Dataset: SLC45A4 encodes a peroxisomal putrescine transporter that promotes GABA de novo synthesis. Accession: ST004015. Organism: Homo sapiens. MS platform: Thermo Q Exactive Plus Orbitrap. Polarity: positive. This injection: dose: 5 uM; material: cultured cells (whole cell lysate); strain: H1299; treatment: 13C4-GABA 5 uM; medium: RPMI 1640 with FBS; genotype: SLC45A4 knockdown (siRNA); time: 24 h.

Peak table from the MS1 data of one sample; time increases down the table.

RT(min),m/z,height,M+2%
8.43,224.979,3.6e4,-
8.44,282.932,6.4e4,-
8.45,279.919,7.1e4,-
8.46,247.004,1.2e5,-
8.47,168.123,2.8e5,-
8.48,344.984,6.0e4,-
8.48,496.956,4.9e4,-
8.48,302.973,4.3e4,-
8.48,142.035,1.1e5,-
8.48,322.990,7.4e4,-
8.48,197.992,3.6e4,-
8.49,206.027,1.4e5,-
8.49,480.979,3.5e4,-
8.49,320.896,3.4e4,-
8.49,325.019,3.1e4,-
8.50,338.967,2.6e5,-
8.50,202.056,7.6e4,-
8.50,239.019,7.3e4,-
8.50,404.993,4.5e4,-
8.50,278.955,4.4e4,-
8.50,322.005,3.2e4,-
8.50,280.979,3.1e4,-
8.50,420.970,1.0e5,-
8.50,280.953,6.3e4,-
8.51,296.957,3.1e4,-
8.52,364.016,5.2e4,-
8.52,237.978,3.6e4,-
8.53,213.970,3.7e4,-
8.55,323.039,4.2e4,-
8.56,149.060,9.7e4,-
8.56,361.041,4.8e4,-
8.56,386.278,3.5e4,-
8.56,339.059,5.8e4,-
8.57,190.071,1.6e5,-
8.58,279.038,9.5e4,-
8.58,187.191,6.0e4,-
8.58,320.065,9.4e4,-
8.58,238.045,8.7e4,-
8.58,263.061,7.7e4,-
8.58,203.052,6.1e4,-
8.58,314.031,4.7e4,-
8.59,189.179,5.7e4,-
8.59,189.087,1.8e5,-
8.59,209.090,1.5e5,-
8.59,367.079,1.2e5,-
8.59,384.207,3.2e4,-
8.60,285.076,2.1e5,-
8.60,326.102,2.0e5,-
8.60,269.098,1.5e5,15
8.60,345.097,1.3e5,-
8.60,291.080,3.7e4,-
8.63,167.055,3.4e4,-
8.64,256.964,3.7e4,-
8.64,185.045,3.6e4,-
8.64,282.013,3.4e4,-
8.65,225.072,2.2e5,-
8.65,340.996,5.4e4,-
8.65,240.003,4.0e4,-
8.65,299.970,8.8e4,-
8.65,379.993,7.6e4,-
8.65,251.069,3.4e4,-
8.66,116.986,3.5e4,-
8.67,198.989,9.4e4,-
8.68,149.060,1.1e5,-
8.68,255.980,9.0e4,-
8.70,274.023,4.6e4,-
8.70,227.069,3.7e4,-
8.70,389.049,3.3e4,-
8.70,296.055,6.0e4,-
8.70,242.001,3.4e4,-
8.71,296.005,2.2e5,-
8.71,297.991,2.1e5,-
8.71,220.019,1.7e5,-
8.71,255.028,1.7e5,-
8.71,315.049,8.5e4,-
8.71,281.029,8.1e4,-
8.71,280.027,6.5e4,-
8.71,317.987,6.5e4,-
8.71,393.973,3.8e4,-
8.71,411.032,3.7e4,-
8.71,480.979,3.3e4,-
8.72,149.060,9.5e4,-
8.72,339.017,9.0e4,-
8.72,233.076,8.1e4,-
8.74,186.043,4.7e4,-
8.75,166.667,1.9e5,-
8.75,383.037,6.4e4,-
8.75,350.000,6.0e4,-
8.75,274.014,4.4e4,-
8.75,407.004,3.9e4,-
8.76,289.992,1.2e5,-
8.76,365.978,6.4e4,-
8.76,252.032,1.1e5,-
8.76,214.006,5.3e4,-
8.77,249.015,5.0e4,-
8.77,385.022,3.2e4,-
8.77,207.998,4.9e4,-
8.77,508.108,3.5e4,-
8.78,230.050,2.0e5,-
8.78,361.183,9.8e4,-
8.78,371.006,7.9e4,-
8.78,186.007,5.6e4,-
8.78,222.112,4.2e4,-
8.78,252.082,3.7e4,-
8.78,196.619,3.3e4,-
8.78,366.028,3.1e4,-
8.78,175.119,7.5e4,-
8.78,157.170,7.0e4,-
8.78,365.105,6.4e4,-
8.78,309.036,6.3e4,-
8.78,356.045,4.7e4,-
8.79,155.042,1.7e5,-
8.79,103.059,5.9e4,-
8.79,432.985,5.7e4,-
8.79,412.033,4.2e4,-
8.79,269.013,3.2e4,-
8.79,291.949,3.1e4,-
8.80,502.096,2.8e5,-
8.80,518.060,2.0e5,-
8.80,524.078,1.2e5,-
8.80,339.077,9.5e4,-
8.80,377.023,9.0e4,-
8.80,665.112,8.4e4,-
8.80,546.058,5.6e4,-
8.80,649.134,5.3e4,-
8.80,431.026,5.0e4,-
8.80,450.292,3.9e4,-
8.80,434.015,3.8e4,-
8.80,265.177,3.8e4,-
8.80,176.151,3.2e4,-
8.80,339.064,1.8e5,16
8.80,268.060,1.7e5,-
8.80,258.110,1.4e5,-
8.80,361.057,1.2e5,-
8.80,186.016,9.6e4,-
8.80,171.076,9.5e4,-
8.80,687.095,6.8e4,-
8.80,211.056,6.3e4,-
8.80,540.043,6.2e4,-
8.80,325.001,5.8e4,-
8.80,85.029,5.6e4,-
8.80,709.077,4.7e4,-
8.80,226.037,4.2e4,-
8.80,349.117,3.8e4,-
8.80,123.085,3.4e4,-
8.80,454.967,3.4e4,-
8.80,152.031,3.1e4,-
8.80,415.049,3.1e4,-
8.81,136.078,2.1e5,-
8.81,131.034,7.4e4,-
8.81,317.095,5.1e4,-
8.81,260.145,4.8e4,-
8.81,464.135,4.6e4,-
8.81,351.033,3.9e4,-
8.81,147.162,3.7e4,-
8.81,101.116,3.4e4,-
8.81,232.048,3.3e4,-
8.81,392.988,3.3e4,-
8.81,139.134,3.2e4,-
8.81,671.116,3.2e4,-
8.81,287.054,2.3e5,-
8.81,176.084,1.6e5,-
8.81,85.042,3.5e4,-
8.81,264.001,3.4e4,-
8.82,149.057,1.9e5,-
8.82,168.154,1.3e5,-
8.82,175.077,3.7e4,-
8.82,176.103,3.4e4,-
8.82,479.326,3.1e4,-
8.82,117.066,1.2e5,-
8.82,210.183,7.0e4,-
8.82,169.058,4.3e4,-
8.83,150.067,5.1e4,-
8.83,700.071,3.8e4,-
8.83,508.100,3.6e4,-
8.83,133.097,3.3e4,-
8.84,515.073,2.2e5,-
8.84,477.113,8.8e4,-
8.84,494.094,8.8e4,-
8.84,499.094,4.9e4,-
8.84,148.118,4.7e4,-
8.84,132.054,3.5e4,-
8.84,234.181,5.8e4,-
8.85,678.089,5.9e4,-
8.85,188.091,3.7e4,-
8.85,159.185,3.6e4,-
8.86,115.118,8.6e4,-
8.86,167.169,4.7e4,-
8.86,154.644,3.3e4,-
8.87,183.061,7.1e4,-
8.87,537.056,5.8e4,-
8.87,516.076,3.4e4,-
8.88,615.174,2.7e5,-
8.88,675.102,1.3e5,-
8.88,311.089,9.3e4,-
8.88,449.336,6.3e4,-
8.88,89.079,5.1e4,-
8.88,148.096,4.8e4,-
8.88,638.160,4.8e4,-
8.88,276.064,4.8e4,-
